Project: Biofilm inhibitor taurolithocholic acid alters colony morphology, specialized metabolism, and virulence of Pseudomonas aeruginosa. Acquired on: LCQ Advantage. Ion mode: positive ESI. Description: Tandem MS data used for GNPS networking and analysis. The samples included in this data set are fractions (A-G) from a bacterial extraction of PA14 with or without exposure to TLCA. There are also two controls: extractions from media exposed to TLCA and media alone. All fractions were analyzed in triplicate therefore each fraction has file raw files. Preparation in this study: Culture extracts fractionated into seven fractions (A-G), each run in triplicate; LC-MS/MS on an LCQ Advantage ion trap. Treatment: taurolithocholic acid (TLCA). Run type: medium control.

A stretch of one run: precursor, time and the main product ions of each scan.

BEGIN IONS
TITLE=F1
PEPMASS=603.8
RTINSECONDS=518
592.2 43
586.0 110
585.0 57
545.6 175
541.5 42
539.9 55
515.3 60
493.3 55
489.1 999
486.2 44
471.8 56
470.8 143
460.8 126
451.1 61
444.1 75
441.0 72
426.1 65
397.9 83
396.1 42
377.3 44
359.8 264
340.9 41
325.8 47
314.6 47
274.9 65
260.6 78
244.0 47
END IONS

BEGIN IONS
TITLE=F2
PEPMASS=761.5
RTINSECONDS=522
744.2 184
743.2 999
742.4 148
728.9 303
724.3 110
718.2 151
717.2 250
694.2 261
689.2 105
676.6 92
656.2 269
646.0 171
645.0 138
644.4 102
628.9 260
618.6 86
615.7 98
614.1 101
608.0 193
599.2 88
589.6 111
574.1 99
561.1 411
558.7 91
536.6 114
532.0 156
517.1 178
516.0 149
499.1 127
452.2 164
435.2 94
429.5 97
378.8 134
340.8 87
254.9 171
234.9 173
END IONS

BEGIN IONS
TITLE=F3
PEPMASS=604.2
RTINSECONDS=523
586.1 52
489.0 999
470.9 75
461.0 192
426.0 163
359.9 100
326.0 65
END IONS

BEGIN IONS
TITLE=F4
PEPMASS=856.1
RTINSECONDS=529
837.1 51
709.2 182
692.1 139
643.2 999
642.6 95
610.2 124
593.0 71
496.1 144
397.0 53
END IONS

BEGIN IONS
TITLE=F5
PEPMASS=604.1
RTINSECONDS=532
489.0 999
471.0 92
461.1 126
426.0 175
360.0 89
326.0 70
END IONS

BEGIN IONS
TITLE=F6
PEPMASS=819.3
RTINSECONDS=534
802.1 303
801.3 999
800.1 578
764.0 184
761.9 187
761.1 414
753.5 369
748.0 243
742.4 177
741.7 213
709.8 214
708.9 260
704.0 321
703.2 327
687.9 245
685.9 513
679.9 476
657.0 268
639.4 605
621.6 500
614.3 227
605.1 229
592.2 295
587.3 295
583.0 480
569.0 227
557.4 279
514.1 179
495.0 694
492.3 237
481.9 191
448.4 185
441.1 246
428.2 181
313.8 167
291.7 689
END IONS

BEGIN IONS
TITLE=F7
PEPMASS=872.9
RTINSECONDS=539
871.3 532
855.0 999
854.3 994
853.2 389
844.0 350
828.5 460
823.5 398
822.8 348
813.9 356
812.4 379
808.3 504
807.4 820
805.9 479
775.8 494
766.5 510
763.2 507
757.3 693
746.2 428
736.2 736
728.2 504
695.0 391
652.8 551
648.5 349
644.3 854
617.8 407
611.0 446
601.8 441
593.8 357
586.5 365
555.5 546
542.6 514
529.0 599
525.0 517
487.9 366
444.3 635
434.1 375
END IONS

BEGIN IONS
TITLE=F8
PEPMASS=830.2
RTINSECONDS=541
811.4 237
799.4 116
798.5 167
794.3 140
775.4 106
771.9 170
769.3 110
766.1 214
764.9 125
754.4 203
716.7 259
716.1 330
715.1 235
710.3 249
700.0 116
697.5 107
694.6 188
683.9 371
682.9 307
678.4 166
673.9 196
658.0 110
642.2 167
635.2 153
624.2 119
620.3 237
603.3 999
583.2 110
579.7 106
575.0 191
570.6 399
489.5 252
479.2 174
432.9 127
345.6 129
273.8 206
END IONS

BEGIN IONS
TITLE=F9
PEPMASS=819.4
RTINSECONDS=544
802.3 239
801.5 425
800.4 637
799.6 475
788.2 266
773.3 295
769.2 224
752.0 238
714.2 392
710.0 321
709.1 193
704.3 307
703.1 675
695.3 199
690.1 187
684.9 303
682.3 238
680.2 181
672.9 759
658.1 191
657.1 999
654.5 635
638.5 370
637.4 292
620.8 220
614.1 310
586.5 457
567.0 251
534.9 190
494.9 257
453.2 216
396.9 268
292.0 354
284.0 189
274.0 367
259.2 187
END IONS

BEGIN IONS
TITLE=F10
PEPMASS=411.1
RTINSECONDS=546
393.0 379
379.5 50
365.0 767
340.0 46
311.7 84
298.0 522
293.9 315
265.2 75
215.0 999
196.9 440
196.3 53
168.8 115
END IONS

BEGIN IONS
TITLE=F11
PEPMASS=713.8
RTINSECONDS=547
702.9 284
695.2 999
685.3 280
678.1 210
669.2 844
668.2 251
667.0 280
664.6 202
659.8 598
657.6 155
647.4 324
645.2 290
626.4 143
620.2 155
605.8 315
599.5 223
598.2 685
594.7 388
584.2 187
582.1 146
576.0 213
568.2 296
566.3 197
562.2 187
561.2 361
540.0 145
538.2 182
533.7 228
485.3 320
456.1 192
453.8 170
446.5 271
369.9 184
354.1 190
332.9 226
241.3 198
END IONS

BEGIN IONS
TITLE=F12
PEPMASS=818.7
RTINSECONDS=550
808.6 203
801.4 266
800.1 999
795.9 298
788.5 310
783.8 120
775.5 376
774.2 112
772.2 127
766.0 263
754.9 432
753.9 199
744.5 239
739.1 123
726.9 421
725.3 159
703.0 132
699.2 124
698.2 103
692.6 128
686.1 167
671.3 117
664.7 218
660.5 110
648.2 127
637.6 122
633.4 184
628.6 110
612.4 126
578.1 114
544.0 271
460.7 100
417.2 101
415.1 155
410.1 246
359.0 115
END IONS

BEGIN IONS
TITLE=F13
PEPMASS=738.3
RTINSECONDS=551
721.1 999
720.1 741
719.1 981
709.0 387
705.6 275
696.1 255
694.3 684
693.1 298
688.6 342
683.4 297
676.1 423
670.1 539
659.2 386
657.6 403
646.6 513
629.5 387
626.1 360
623.2 705
622.2 327
614.5 315
609.2 283
579.5 487
577.7 368
575.2 260
558.8 606
553.0 335
536.1 416
522.0 695
518.0 529
509.9 347
506.1 622
480.0 521
427.3 487
421.8 694
403.4 257
340.8 253
END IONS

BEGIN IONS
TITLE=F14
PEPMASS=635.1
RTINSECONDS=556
617.1 999
488.2 60
427.1 149
418.9 76
314.0 342
296.0 61
END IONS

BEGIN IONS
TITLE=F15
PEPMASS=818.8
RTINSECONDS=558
800.2 712
791.7 641
773.9 841
766.2 410
752.7 803
738.2 641
722.1 559
705.1 255
704.4 560
703.4 266
702.5 311
689.4 301
687.1 561
670.1 457
655.2 400
636.0 255
623.0 291
615.6 609
608.9 286
599.5 972
595.4 605
585.2 296
574.8 387
549.3 291
547.9 999
515.5 666
460.0 257
445.0 426
435.3 260
431.9 256
428.1 424
426.8 251
402.0 295
382.1 305
372.2 232
277.0 292
END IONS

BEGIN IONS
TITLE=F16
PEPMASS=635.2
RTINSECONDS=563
617.1 999
599.1 123
487.9 70
427.0 241
418.9 54
314.0 488
296.0 101
END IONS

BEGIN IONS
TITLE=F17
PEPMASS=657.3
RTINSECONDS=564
657.3 372
639.2 476
613.3 179
595.3 370
556.3 999
538.2 81
END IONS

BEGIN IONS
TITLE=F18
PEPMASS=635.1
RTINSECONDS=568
617.1 999
487.8 119
427.0 239
418.9 89
314.0 455
296.0 94
END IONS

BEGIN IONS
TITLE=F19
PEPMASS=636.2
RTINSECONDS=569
618.2 814
617.1 999
599.6 42
428.0 85
427.0 208
409.0 71
391.8 99
315.0 113
314.1 267
297.0 63
END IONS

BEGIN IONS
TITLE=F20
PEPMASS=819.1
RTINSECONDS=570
810.2 403
809.6 281
802.1 530
801.1 999
800.2 488
755.4 196
754.4 218
751.7 217
746.4 342
737.7 195
734.1 188
730.3 251
721.9 361
704.1 453
702.8 603
694.0 445
688.0 227
672.3 293
635.1 357
596.8 332
583.2 203
576.3 290
559.1 206
556.2 244
547.0 233
544.4 260
539.3 286
496.4 350
494.4 208
442.3 192
429.9 183
410.2 328
367.0 210
365.6 207
326.0 280
286.1 441
END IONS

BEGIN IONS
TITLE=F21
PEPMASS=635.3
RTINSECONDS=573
617.1 999
599.0 68
487.9 64
427.0 283
418.9 65
314.0 459
END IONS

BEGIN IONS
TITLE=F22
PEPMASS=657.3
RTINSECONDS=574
657.3 349
639.3 502
613.3 205
595.3 338
556.3 999
538.1 43
END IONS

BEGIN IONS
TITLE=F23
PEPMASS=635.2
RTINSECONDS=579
617.2 999
487.9 44
427.1 188
418.9 73
314.0 369
END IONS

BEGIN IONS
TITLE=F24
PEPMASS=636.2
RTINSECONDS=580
618.2 210
617.1 999
599.1 84
487.7 48
427.0 143
314.0 345
295.9 49
END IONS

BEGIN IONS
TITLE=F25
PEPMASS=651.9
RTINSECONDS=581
634.2 696
633.1 999
629.3 203
617.1 399
616.1 306
614.7 427
608.0 156
607.2 266
590.1 155
584.4 425
577.4 227
573.9 270
553.4 173
538.9 205
537.2 172
536.2 578
528.6 340
522.4 174
518.3 136
508.2 152
505.0 296
488.9 366
473.1 245
470.3 137
463.8 318
435.6 184
421.3 470
415.9 144
390.0 218
380.7 177
379.3 374
338.2 194
308.6 198
293.2 263
276.6 543
209.4 245
END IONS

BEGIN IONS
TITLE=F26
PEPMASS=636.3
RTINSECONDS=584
618.2 999
617.2 157
600.0 84
579.7 41
521.1 56
488.8 77
479.9 61
428.1 206
427.1 260
315.0 246
314.0 115
296.0 81
END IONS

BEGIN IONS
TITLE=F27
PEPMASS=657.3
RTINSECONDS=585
657.3 366
639.3 510
613.3 176
595.3 414
556.3 999
538.1 74
END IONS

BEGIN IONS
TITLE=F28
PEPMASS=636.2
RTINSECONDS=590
626.7 79
618.1 999
617.1 270
600.0 72
568.6 56
489.0 60
428.2 109
427.0 114
315.0 123
314.1 255
297.0 56
296.0 85
END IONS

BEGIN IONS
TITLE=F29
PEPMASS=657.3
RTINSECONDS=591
657.3 287
639.2 475
613.3 177
595.3 345
556.3 999
END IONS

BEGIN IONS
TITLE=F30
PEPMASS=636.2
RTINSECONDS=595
618.2 139
617.1 999
604.6 55
571.0 45
520.2 58
427.0 142
419.1 82
314.0 191
296.0 62
END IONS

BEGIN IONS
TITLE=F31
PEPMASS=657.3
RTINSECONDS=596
657.3 323
639.3 542
613.3 177
595.3 358
556.3 999
538.2 42
END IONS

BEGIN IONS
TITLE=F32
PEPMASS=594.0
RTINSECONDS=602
593.9 218
588.6 201
577.1 668
576.3 711
575.4 658
563.9 132
559.1 132
549.3 348
547.6 330
538.8 222
535.7 431
512.1 156
502.5 999
499.6 112
497.5 92
496.3 178
478.1 313
469.9 83
462.5 202
448.1 527
428.1 107
425.1 293
419.0 329
415.9 161
403.0 592
396.9 140
383.9 89
365.3 101
348.1 181
340.8 318
331.2 233
307.9 237
299.7 83
259.1 220
244.5 332
235.1 312
END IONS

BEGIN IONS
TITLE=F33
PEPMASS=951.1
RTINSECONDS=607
949.3 615
933.4 512
932.3 961
922.3 302
918.5 298
907.4 411
901.9 999
887.1 207
856.3 600
852.2 187
836.2 288
835.4 253
834.2 197
821.4 334
819.0 203
804.5 398
803.2 209
767.1 232
765.6 191
763.0 339
753.2 522
744.2 365
709.6 378
707.1 223
698.0 211
695.7 350
689.1 190
639.3 213
636.9 175
625.0 198
591.7 190
571.9 204
540.8 330
526.8 300
398.6 196
391.9 198
END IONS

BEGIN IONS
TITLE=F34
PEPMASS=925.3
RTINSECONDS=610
922.2 145
906.2 999
902.7 146
889.3 149
879.7 157
876.2 256
863.0 220
849.0 293
845.3 148
843.3 361
842.3 157
811.4 237
809.6 306
808.2 248
805.3 198
802.3 285
792.1 216
779.6 265
765.2 176
763.0 277
759.9 214
751.3 151
640.2 151
636.4 147
620.4 217
608.2 171
558.1 151
549.9 350
534.1 144
529.9 144
528.9 194
519.6 192
467.9 209
450.7 160
441.0 165
410.9 247
END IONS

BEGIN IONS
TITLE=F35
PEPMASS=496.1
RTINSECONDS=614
478.0 355
450.0 203
378.9 835
350.9 999
328.0 43
265.8 62
END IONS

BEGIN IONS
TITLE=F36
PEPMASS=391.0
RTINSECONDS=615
278.7 756
260.4 146
166.7 453
149.0 999
END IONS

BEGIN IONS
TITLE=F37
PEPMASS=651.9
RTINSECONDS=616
652.2 999
635.2 187
634.0 177
633.1 779
628.1 141
624.0 207
608.4 165
605.1 192
601.8 130
591.4 132
577.0 198
572.2 175
536.9 116
536.0 637
534.4 162
519.3 265
511.0 115
503.9 255
498.9 225
486.0 161
478.0 161
473.1 152
471.9 244
467.7 177
464.8 258
450.8 209
431.9 341
422.6 378
419.0 120
409.3 153
376.0 265
372.6 140
367.9 291
358.8 116
335.1 330
298.1 123
END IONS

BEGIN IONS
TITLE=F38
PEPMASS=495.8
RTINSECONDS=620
478.0 278
449.9 225
378.9 737
350.9 999
END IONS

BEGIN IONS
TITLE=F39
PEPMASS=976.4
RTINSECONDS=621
861.2 999
860.2 140
833.2 56
829.4 44
714.2 71
700.1 58
651.1 412
650.2 248
633.2 50
623.1 108
622.1 129
601.2 81
585.0 46
486.1 45
END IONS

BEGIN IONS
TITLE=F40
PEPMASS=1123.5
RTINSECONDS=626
1114.5 404
1105.4 133
1094.5 284
1074.8 815
1074.2 999
1065.5 483
1060.2 203
1056.9 183
1022.5 302
1016.7 473
1008.4 573
994.6 515
983.9 155
979.3 503
977.6 88
959.3 362
951.4 191
944.4 144
920.3 131
843.9 244
835.4 538
823.0 297
819.2 329
805.1 164
802.4 150
782.3 208
772.4 181
766.4 163
735.2 135
718.7 184
691.7 382
666.0 265
630.3 206
451.1 92
431.0 212
398.6 93
END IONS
